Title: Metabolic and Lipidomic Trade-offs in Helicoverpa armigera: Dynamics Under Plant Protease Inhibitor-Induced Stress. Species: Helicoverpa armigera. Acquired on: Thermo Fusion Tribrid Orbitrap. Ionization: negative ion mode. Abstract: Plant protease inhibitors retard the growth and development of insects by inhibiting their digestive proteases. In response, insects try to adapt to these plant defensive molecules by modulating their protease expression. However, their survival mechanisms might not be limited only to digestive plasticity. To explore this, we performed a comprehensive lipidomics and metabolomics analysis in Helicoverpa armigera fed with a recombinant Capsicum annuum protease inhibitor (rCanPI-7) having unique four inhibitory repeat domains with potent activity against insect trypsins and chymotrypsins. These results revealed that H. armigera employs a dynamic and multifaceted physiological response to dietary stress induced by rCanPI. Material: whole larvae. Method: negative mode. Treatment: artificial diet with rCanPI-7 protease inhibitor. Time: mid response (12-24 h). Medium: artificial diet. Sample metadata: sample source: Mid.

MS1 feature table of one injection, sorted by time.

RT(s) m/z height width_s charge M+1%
775 680.6198 2.3e4 14 1 37
775 824.6186 1.6e4 13 - -
775 786.6035 1.6e4 14 - -
777 743.6061 3.2e4 22 1 48
777 636.5942 2.8e4 13 - -
777 849.5990 2.6e4 36 - -
777 952.6277 2.5e4 18 - -
777 729.6356 1.1e4 7 - -
777 1065.5510 1.0e4 20 - -
778 1028.5416 3.1e4 43 1 49
778 641.5372 3.0e4 13 1 44
778 952.7382 2.3e4 16 1 74
778 642.5601 2.1e4 18 - -
778 1020.6158 1.1e4 29 - -
778 631.5083 9.9e3 11 - -
780 903.6425 1.9e4 18 - -
780 812.6178 1.3e4 13 - -
780 1164.5166 1.2e4 43 1 54
780 997.5635 1.1e4 23 - -
782 978.7537 4.5e4 16 1 59
782 931.7255 4.1e4 14 1 66
782 724.6112 2.5e4 25 1 50
782 918.5829 2.2e4 22 1 53
782 985.5739 1.2e4 36 - -
782 971.6301 1.1e4 13 - -
784 994.5988 8.8e4 23 1 52
784 835.6551 7.5e4 18 1 51
784 754.6575 5.4e4 14 1 53
784 1062.5864 5.0e4 26 1 56
784 850.5945 4.6e4 16 1 56
784 1004.7695 3.7e4 18 1 60
784 848.5958 3.1e4 22 - -
784 962.5688 2.2e4 16 1 55
784 1030.5567 1.8e4 16 1 39
784 986.5704 1.4e4 20 - -
784 1098.5430 1.4e4 18 - -
784 1052.5582 1.3e4 16 1 82
784 423.4211 1.3e4 7 - -
784 921.6967 1.2e4 14 - -
784 1097.5324 1.1e4 43 - -
784 1198.5606 1.1e4 34 1 67
784 1120.5453 1.0e4 13 - -
786 708.6156 5.3e4 17 - -
786 904.6468 1.1e4 14 - -
787 696.6156 7.9e4 14 1 43
787 873.6291 6.9e4 31 1 60
787 800.6187 6.4e4 13 - -
787 752.6029 4.9e4 13 1 50
787 941.6171 4.1e4 27 1 42
787 894.5821 3.9e4 14 1 48
787 1130.5739 3.0e4 26 1 57
787 1009.6064 2.2e4 18 1 46
787 916.5843 1.8e4 26 1 76
787 947.7120 1.7e4 18 1 72
787 984.5717 1.4e4 24 - -
787 895.5525 9.8e3 31 - -
787 1170.5294 9.1e3 34 - -
789 740.6420 8.2e4 15 1 50
789 915.6426 7.1e4 16 1 49
789 784.6241 6.8e4 13 1 39
789 701.6055 2.8e4 22 - -
789 771.5937 1.8e4 11 - -
789 638.6090 1.7e4 16 - -
789 686.5872 1.5e4 15 1 71
789 837.6264 1.2e4 13 - -
789 1077.5922 1.2e4 24 - -
789 868.6059 1.0e4 16 - -
789 739.6101 9.5e3 9 - -
791 983.6299 3.8e4 18 1 54
791 709.6190 2.9e4 16 - -
791 644.5764 2.7e4 17 1 50
791 718.6132 2.3e4 13 1 52
791 1051.6175 2.1e4 18 1 40
791 734.5927 1.4e4 11 - -
791 730.6132 1.4e4 11 - -
791 852.6083 1.2e4 16 - -
793 656.5754 6.6e4 11 1 56
793 842.6285 4.2e4 41 - -
793 1119.6052 1.2e4 15 - -
793 1162.5147 1.1e4 56 - -
793 748.5121 9.9e3 11 - -
793 744.6288 9.7e3 24 - -
795 826.6338 7.4e4 13 1 54
795 341.1089 4.0e4 94 - -
795 820.6085 2.3e4 18 1 48
795 953.6190 2.0e4 20 1 60
795 765.6252 1.8e4 13 - -
795 785.6093 1.8e4 9 - -
795 894.6205 1.5e4 13 - -
795 780.5814 1.0e4 9 - -
796 914.6102 3.2e4 22 1 52
796 982.5968 1.6e4 18 - -
796 339.2003 1.6e4 103 - -
796 954.7530 1.2e4 11 - -
796 859.6538 1.1e4 13 - -
798 923.7124 3.5e4 11 1 67
798 768.6729 3.1e4 13 1 49
798 949.7283 3.0e4 34 1 84
798 951.7447 2.5e4 15 - -
798 378.9183 1.6e4 71 - -
798 909.7407 1.6e4 11 - -
798 311.1687 1.4e4 102 - -
798 1021.6067 1.2e4 16 - -
798 926.7320 1.1e4 15 - -
798 1089.5946 1.1e4 9 - -
798 740.8471 1.0e4 34 - -
800 658.5918 6.3e4 11 1 44
800 980.7692 6.3e4 15 1 65
800 712.6476 5.7e4 18 1 57
800 738.6625 4.2e4 13 1 45
800 742.6577 4.1e4 11 1 45
800 700.6022 3.6e4 13 - -
800 698.6320 3.1e4 24 1 58
800 736.6081 1.3e4 7 - -
800 1048.7566 1.3e4 13 - -
800 706.5999 9.3e3 16 - -
802 680.6203 5.3e4 13 1 49
802 1006.7846 3.4e4 16 1 75
802 523.0893 2.2e4 75 - -
802 236.1055 2.0e4 128 - -
802 605.8880 1.6e4 67 - -
802 473.2832 1.5e4 104 - -
802 310.9310 1.4e4 74 - -
804 309.1707 4.6e4 106 - -
804 446.9058 1.7e4 70 - -
804 1033.6065 1.2e4 21 1 67
804 582.8813 1.2e4 58 - -
804 497.1382 1.0e4 58 - -
804 985.6445 9.9e3 14 - -
804 1101.5940 9.2e3 16 - -
806 897.6319 4.7e4 22 1 48
806 455.1020 4.6e4 86 - -
806 659.5392 2.2e4 7 - -
806 917.6579 1.9e4 20 1 57
806 965.6193 1.8e4 20 1 58
806 400.9093 1.8e4 72 - -
806 725.8764 1.4e4 34 - -
806 669.5683 1.1e4 12 - -
806 650.8691 9.3e3 34 - -
807 849.6709 7.5e4 18 1 53
807 792.8605 6.1e4 36 - -
807 783.6301 5.0e4 11 - -
807 782.6886 2.6e4 12 1 47
807 341.1456 1.8e4 100 - -
807 522.9146 1.5e4 68 - -
807 491.3597 1.5e4 111 - -
809 458.8681 1.2e4 63 - -
809 268.9831 1.1e4 143 - -
809 851.6158 9.2e3 32 - -
809 910.6160 9.0e3 38 - -
811 819.6602 5.5e4 18 1 60
811 454.9270 2.2e4 66 - -
811 604.8719 2.0e4 67 - -
811 752.6780 1.3e4 12 - -
811 526.8556 1.3e4 36 - -
811 594.8430 1.2e4 60 - -
811 387.1511 1.0e4 106 - -
811 658.8900 1.0e4 28 - -
813 756.6729 3.9e4 12 1 45
813 682.6362 3.9e4 12 1 38
813 379.2686 2.8e4 87 - -
813 724.6466 2.5e4 14 1 55
813 726.6629 2.2e4 14 1 51
813 514.8933 1.6e4 69 - -
813 647.8601 1.2e4 47 - -
813 746.6439 1.0e4 11 - -
813 908.7774 9.8e3 23 - -
814 694.6360 6.8e4 12 1 47
814 872.6397 2.2e4 21 1 45
814 828.6495 1.9e4 12 - -
814 861.6704 1.7e4 16 1 56
814 767.6411 1.5e4 11 - -
814 265.1480 1.2e4 87 - -
814 793.8639 1.2e4 32 - -
814 507.8759 1.1e4 66 - -
814 990.7882 1.1e4 12 - -
814 378.2764 1.0e4 69 - -
814 986.7940 1.0e4 31 - -
814 310.1741 9.7e3 93 - -
814 839.7135 9.1e3 16 - -
814 799.6248 9.1e3 12 - -
816 500.8527 5.6e4 63 - -
816 523.5096 4.3e4 11 1 39
816 589.9013 3.4e4 67 1 47
816 772.8029 2.2e4 32 - -
816 938.7751 1.2e4 14 - -
816 591.0769 1.1e4 79 - -
816 626.7989 9.7e3 31 - -
816 696.7835 9.3e3 21 - -
818 714.8442 8.1e4 34 1 13
818 636.8279 4.1e4 51 - -
818 704.8153 3.4e4 32 - -
818 850.8189 3.3e4 34 - -
818 469.9129 3.0e4 68 - -
818 536.8843 2.4e4 67 - -
818 537.9004 2.3e4 67 - -
818 982.7843 1.8e4 14 1 69
818 672.8595 1.6e4 38 - -
818 918.8063 1.6e4 36 - -
818 377.0856 1.5e4 77 - -
